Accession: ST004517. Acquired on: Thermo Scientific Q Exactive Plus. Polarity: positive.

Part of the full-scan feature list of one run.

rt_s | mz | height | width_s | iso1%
667 | 580.7559 | 1.2e6 | 3 | -
667 | 839.5631 | 1.2e6 | 3 | -
667 | 587.3662 | 1.2e6 | 3 | -
667 | 580.3545 | 1.2e6 | 2 | 39
667 | 583.9609 | 1.2e6 | 3 | 29
667 | 590.5703 | 1.1e6 | 3 | -
667 | 579.1618 | 1.1e6 | 5 | -
667 | 584.1615 | 1.0e6 | 3 | -
667 | 594.7788 | 9.9e5 | 2 | -
667 | 576.9492 | 9.8e5 | 4 | 44
667 | 587.1653 | 8.2e5 | 3 | -
667 | 583.7598 | 8.1e5 | 4 | 59
667 | 587.5667 | 8.0e5 | 3 | -
667 | 560.3418 | 7.5e5 | 4 | -
667 | 580.9567 | 7.1e5 | 3 | -
667 | 591.1728 | 7.0e5 | 3 | -
667 | 587.7676 | 6.9e5 | 3 | 44
667 | 584.3621 | 6.6e5 | 3 | -
667 | 724.4030 | 6.1e5 | 6 | 76
667 | 579.7642 | 6.0e5 | 4 | -
667 | 577.5517 | 5.6e5 | 4 | -
667 | 528.3128 | 3.8e6 | 4 | 74
667 | 602.9816 | 3.5e6 | 4 | -
667 | 602.7810 | 2.3e6 | 4 | -
667 | 599.5769 | 1.5e6 | 4 | -
667 | 589.3603 | 1.5e6 | 4 | -
667 | 599.7774 | 1.3e6 | 3 | -
667 | 579.5630 | 1.2e6 | 4 | -
667 | 783.4522 | 1.2e6 | 4 | 70
667 | 568.8557 | 1.2e6 | 3 | 50
667 | 569.1067 | 1.2e6 | 3 | -
667 | 511.2859 | 1.2e6 | 4 | 55
667 | 596.1712 | 1.1e6 | 3 | -
667 | 522.6374 | 1.1e6 | 4 | 89
667 | 516.9616 | 1.0e6 | 4 | 77
667 | 596.3726 | 9.8e5 | 4 | -
667 | 586.1556 | 9.2e5 | 4 | -
667 | 595.9704 | 9.1e5 | 2 | -
667 | 695.9006 | 8.6e5 | 4 | -
667 | 424.3053 | 8.4e5 | 4 | -
667 | 599.3758 | 7.9e5 | 3 | -
667 | 596.5726 | 7.0e5 | 2 | -
667 | 599.9783 | 6.4e5 | 4 | -
667 | 452.3365 | 6.3e5 | 4 | -
667 | 593.1670 | 5.8e5 | 3 | -
667 | 575.9574 | 5.2e5 | 4 | -
667 | 572.3519 | 4.9e5 | 8 | -
667 | 569.1461 | 4.7e5 | 4 | -
667 | 371.2577 | 4.7e5 | 4 | -
667 | 565.7416 | 4.5e5 | 4 | -
667 | 686.8869 | 4.5e5 | 3 | -
667 | 577.7517 | 4.4e5 | 5 | -
667 | 584.5622 | 4.4e5 | 4 | -
667 | 572.5519 | 4.4e5 | 4 | -
667 | 468.3316 | 4.3e5 | 3 | -
668 | 603.1822 | 2.6e6 | 4 | -
668 | 290.2688 | 1.9e6 | 3 | -
668 | 603.3833 | 1.6e6 | 4 | -
668 | 585.9547 | 1.3e6 | 3 | 18
668 | 588.1673 | 1.2e6 | 4 | -
668 | 589.1594 | 9.9e5 | 4 | 39
668 | 589.5612 | 9.7e5 | 4 | -
668 | 587.9669 | 9.1e5 | 4 | -
668 | 592.7658 | 9.0e5 | 3 | 37
668 | 592.9666 | 8.2e5 | 3 | -
668 | 588.3686 | 8.0e5 | 5 | -
668 | 592.5647 | 7.8e5 | 3 | 43
668 | 603.5844 | 7.4e5 | 3 | -
668 | 588.5689 | 5.4e5 | 3 | -
668 | 589.9622 | 5.4e5 | 3 | -
668 | 746.4156 | 5.1e5 | 6 | 74
668 | 594.3118 | 4.6e5 | 3 | -
669 | 611.7870 | 2.5e6 | 3 | -
669 | 611.9877 | 2.3e6 | 3 | -
669 | 611.5863 | 1.6e6 | 3 | -
669 | 484.2866 | 1.4e6 | 5 | 70
669 | 612.1888 | 1.2e6 | 3 | -
669 | 608.3817 | 1.2e6 | 3 | -
669 | 598.1654 | 1.1e6 | 3 | -
669 | 596.9726 | 1.0e6 | 5 | -
669 | 604.9767 | 9.4e5 | 3 | -
669 | 580.1131 | 8.4e5 | 4 | -
669 | 598.3656 | 8.0e5 | 3 | -
669 | 608.5824 | 7.2e5 | 3 | -
669 | 579.8624 | 7.0e5 | 3 | -
669 | 596.7723 | 6.9e5 | 5 | -
669 | 601.5712 | 6.7e5 | 3 | 45
669 | 594.9607 | 6.5e5 | 2 | -
669 | 605.1770 | 6.5e5 | 3 | 60
669 | 478.6113 | 6.3e5 | 5 | 66
669 | 597.9641 | 6.0e5 | 4 | -
669 | 608.1803 | 6.0e5 | 4 | -
669 | 601.3704 | 5.9e5 | 3 | -
669 | 601.7718 | 5.7e5 | 3 | -
669 | 608.7829 | 5.5e5 | 3 | -
669 | 472.9360 | 5.4e5 | 5 | 92
669 | 604.7753 | 5.2e5 | 4 | -
669 | 595.1620 | 5.2e5 | 3 | -
669 | 598.5670 | 4.7e5 | 3 | -
670 | 542.9882 | 3.3e6 | 4 | 79
